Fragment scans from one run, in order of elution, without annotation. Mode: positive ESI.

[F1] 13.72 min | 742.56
675.46 100.0
657.52 73.4
449.32 14.8
639.50 12.2
461.42 5.3
689.47 3.5
707.39 2.7
693.49 2.4
621.56 2.0
407.29 1.9
349.28 1.7
487.51 1.5
429.39 1.2
331.36 1.2

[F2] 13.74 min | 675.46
657.62 100.0
639.54 29.9
621.51 14.0
461.42 11.3
449.41 11.1
515.54 8.1
265.24 7.0
405.39 4.6
603.47 3.6
497.49 2.4
431.34 2.0
387.26 1.8
407.31 1.8
495.39 1.7

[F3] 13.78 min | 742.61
675.50 100.0
657.55 79.4
449.37 16.7
639.48 13.7
461.33 6.7
689.38 3.3
621.56 3.0
707.44 2.8
407.36 2.4
349.32 1.9
531.30 1.6
693.50 1.5
429.42 1.3
724.61 1.1

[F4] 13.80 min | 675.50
657.53 100.0
639.58 30.6
621.57 12.8
449.46 9.2
461.41 7.7
515.47 6.8
265.07 5.6
405.24 5.5
603.40 3.2
349.37 2.0
513.37 2.0
497.48 2.0
387.27 1.9
479.55 1.8

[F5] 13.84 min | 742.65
675.50 100.0
657.50 69.0
449.32 14.0
639.52 10.8
461.48 5.4
689.52 3.5
707.45 3.5
621.57 2.2
407.41 2.0
349.27 1.7

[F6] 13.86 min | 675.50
657.57 100.0
639.60 30.7
621.60 10.2
449.36 9.1
515.56 8.1
461.38 7.8
603.65 5.4
265.26 4.5
513.49 3.6
431.42 3.3
405.31 2.4
331.39 2.1
349.36 2.0
469.44 2.0

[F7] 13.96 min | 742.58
675.48 100.0
657.54 79.2
449.38 15.4
639.50 12.5
461.42 6.5
689.51 4.6
621.57 3.6
707.10 2.3
349.30 2.1
407.33 1.9
724.51 1.5
693.63 1.5
487.49 1.4
429.38 1.2

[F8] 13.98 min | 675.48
657.52 100.0
639.67 28.7
621.56 10.4
449.32 9.2
461.40 7.9
515.52 7.0
265.17 4.6
513.43 3.4
405.29 3.2
349.28 2.5
603.49 1.9
431.43 1.7
497.55 1.7
387.44 1.6

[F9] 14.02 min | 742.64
675.50 100.0
657.49 76.1
449.40 14.0
639.53 12.3
461.44 5.0
689.57 3.7
707.41 3.3
621.52 2.4
531.37 1.8
349.27 1.7
407.40 1.4
447.36 1.0
671.49 1.0
405.50 1.0

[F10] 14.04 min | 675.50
657.58 100.0
639.53 33.0
449.45 16.7
621.58 10.7
461.48 9.5
265.27 7.6
515.56 5.5
405.38 3.9
487.43 3.1
603.59 2.9
349.53 2.7
533.39 2.4
331.25 2.3
321.36 2.2

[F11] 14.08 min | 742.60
675.49 100.0
657.50 77.7
449.41 14.3
639.51 11.4
461.37 4.5
689.53 3.8
621.53 3.4
707.58 2.4
407.42 2.1
349.22 1.5
693.51 1.4
531.30 1.4
431.35 1.1

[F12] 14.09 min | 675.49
657.52 100.0
639.63 33.6
621.48 11.7
461.31 10.7
449.41 9.7
515.47 9.3
603.55 5.4
265.18 5.0
405.34 5.0
349.28 2.8
497.43 2.4
495.41 2.3
331.37 2.2
443.32 2.1

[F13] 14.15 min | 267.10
118.86 100.0
249.08 87.2
130.93 19.7
112.90 17.2
136.89 16.4
231.18 4.9
82.92 2.8
94.87 2.5
191.02 2.4
86.91 1.9
90.84 1.6

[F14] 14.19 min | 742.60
675.49 100.0
657.54 82.5
449.40 17.7
639.58 13.0
461.44 5.7
689.58 3.3
707.54 2.8
621.54 2.8
407.30 2.4
349.33 1.9
693.58 1.7
531.41 1.6
447.44 1.4
515.43 1.1

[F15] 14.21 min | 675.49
657.52 100.0
639.53 28.6
621.53 12.2
449.42 10.7
461.43 8.3
515.47 6.7
265.19 5.5
405.33 5.1
497.44 3.3
603.59 2.5
349.33 2.4
447.39 2.0
431.43 1.8
479.54 1.7

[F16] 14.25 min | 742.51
675.51 100.0
657.51 77.1
639.58 13.5
449.36 12.8
461.40 5.2
707.53 3.1
689.46 3.0
407.40 2.2
621.55 2.1
531.22 1.7
349.25 1.5
693.38 1.4
481.38 1.2
671.51 1.0

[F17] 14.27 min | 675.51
657.53 100.0
639.52 28.9
621.62 10.3
461.47 10.2
515.53 9.1
449.40 8.3
265.28 7.3
405.19 4.3
603.68 3.5
531.27 2.9
487.48 2.5
443.39 2.5
447.21 2.1
331.33 2.0

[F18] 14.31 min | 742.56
675.51 100.0
657.52 76.4
449.42 16.3
639.56 11.8
461.47 5.7
689.44 2.9
621.61 2.5
707.51 2.0
407.32 1.9
693.69 1.3
349.43 1.3
447.44 1.2
531.33 1.1

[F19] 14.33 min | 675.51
657.57 100.0
639.53 25.9
449.34 11.2
621.60 9.3
461.38 7.2
515.41 5.7
265.32 4.8
405.28 4.8
487.53 2.6
603.64 2.4
349.40 2.3
513.46 1.7
331.36 1.6
387.41 1.5

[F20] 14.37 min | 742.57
675.50 100.0
657.50 79.6
449.34 17.1
639.58 14.4
461.46 6.1
689.50 3.5
707.35 2.9
407.36 2.0
531.31 1.9
621.55 1.8
349.29 1.8
693.63 1.4
671.41 1.2
447.52 1.2

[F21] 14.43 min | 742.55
675.52 100.0
657.47 77.3
449.42 14.9
639.60 12.8
461.48 5.6
689.52 3.9
707.34 3.0
621.59 2.5
407.43 2.3
349.36 1.9
693.46 1.4
531.23 1.3
724.57 1.3

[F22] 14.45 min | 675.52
657.52 100.0
639.61 30.2
449.41 11.0
461.47 10.6
621.59 9.7
515.42 5.8
265.12 5.0
405.32 4.2
447.54 3.0
603.60 2.6
513.43 2.3
331.32 2.2
443.37 2.0
431.43 1.7

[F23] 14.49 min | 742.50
675.57 100.0
657.52 74.2
449.33 15.5
639.49 11.3
461.45 6.0
689.61 3.2
621.54 3.1
707.59 2.2
407.32 1.9
531.28 1.7
349.25 1.3
487.47 1.2
671.51 1.1
447.42 1.0

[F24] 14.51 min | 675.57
657.60 100.0
639.64 24.3
621.65 11.3
449.43 10.2
461.43 8.7
515.44 7.3
265.24 6.0
405.22 4.8
603.57 3.2
331.31 2.7
387.28 2.2
349.31 1.9
469.37 1.6
487.51 1.5

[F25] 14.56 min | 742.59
675.49 100.0
657.49 78.8
449.41 15.1
639.48 13.3
461.43 5.1
689.39 3.4
707.52 2.3
621.49 2.1
349.19 2.1
407.36 1.7
531.25 1.3
671.52 1.1
487.42 1.1
443.38 1.1

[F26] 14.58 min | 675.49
657.51 100.0
639.55 24.4
449.35 12.6
621.61 7.2
461.44 6.7
515.48 6.2
265.25 5.3
603.44 2.8
405.29 2.7
513.36 2.0
487.37 2.0
497.69 1.8
321.35 1.7
387.25 1.7

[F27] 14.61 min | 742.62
675.49 100.0
657.57 75.0
449.39 12.9
639.51 10.8
461.37 5.4
689.43 4.0
707.49 3.3
407.30 2.8
621.57 2.6
349.26 2.3
447.42 1.4
693.54 1.2
487.54 1.1
671.53 1.0

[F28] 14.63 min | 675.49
657.58 100.0
639.60 32.8
449.32 11.4
621.66 9.1
461.37 8.8
515.49 7.8
265.21 5.0
405.38 4.6
513.50 2.2
603.65 2.1
487.41 2.0
497.49 1.9
505.31 1.7
349.24 1.6

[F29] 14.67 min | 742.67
675.49 100.0
657.50 70.9
449.37 15.5
639.56 11.3
461.48 4.7
689.46 3.1
707.43 3.1
621.57 2.5
349.31 2.4
407.38 1.5
429.32 1.1
447.45 1.0

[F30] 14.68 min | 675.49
657.52 100.0
639.61 31.1
621.54 11.1
449.34 10.6
461.46 9.2
515.48 8.5
405.27 3.2
265.22 3.2
603.60 2.4
331.27 2.4
447.49 2.2
497.39 2.2
407.42 1.6
349.34 1.5

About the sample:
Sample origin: Celastrus orbiculatus
Mass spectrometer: Thermo LTQ
Study: 20200424 Celastrace orbiculatus CBNU
